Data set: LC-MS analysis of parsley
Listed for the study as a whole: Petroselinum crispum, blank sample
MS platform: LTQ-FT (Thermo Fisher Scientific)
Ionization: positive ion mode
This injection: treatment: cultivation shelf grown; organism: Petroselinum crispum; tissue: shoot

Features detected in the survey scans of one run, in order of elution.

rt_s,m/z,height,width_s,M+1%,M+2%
2520,537.127,2.4e4,22,18,-
2522,430.136,1.2e5,26,11,-
2522,413.109,2.4e4,18,11,-
2522,425.094,2.2e4,23,11,-
2524,535.241,2.9e4,11,16,-
2524,899.251,2.2e4,14,28,-
2526,482.261,1.2e5,16,12,-
2526,385.187,8.1e4,14,12,-
2526,390.177,4.4e4,14,9,-
2526,549.293,3.4e4,12,17,-
2526,522.293,2.8e4,14,15,-
2526,510.293,1.6e4,16,21,-
2529,480.246,9.0e4,28,10,-
2529,339.108,6.6e4,21,10,-
2529,389.218,2.7e4,14,-,-
2529,508.278,2.1e4,35,18,-
2529,454.173,1.8e4,17,-,-
2531,653.284,1.3e5,17,25,-
2533,727.211,8.8e4,17,22,3
2533,652.275,2.4e4,10,-,-
2533,1041.316,2.1e4,12,39,-
2536,829.223,4.6e4,10,25,-
2536,585.241,3.6e4,35,42,-
2536,626.248,3.4e4,10,19,-
2536,533.204,2.1e4,15,-,-
2539,370.245,9.8e4,15,10,-
2539,342.213,8.1e4,15,9,-
2539,484.277,7.9e4,15,11,-
2539,449.240,4.2e4,15,14,-
2539,475.219,2.6e4,17,14,-
2539,363.143,2.3e4,12,8,-
2539,323.208,2.1e4,17,-,-
2541,549.241,1.7e4,14,27,-
2541,456.254,1.6e4,17,-,-
2543,513.256,8.0e4,19,15,-
2543,534.214,4.6e4,13,15,-
2543,501.176,3.9e4,26,12,-
2546,283.155,1.7e4,25,-,-
2550,506.220,1.6e4,13,-,-
2552,691.221,1.0e5,11,22,3
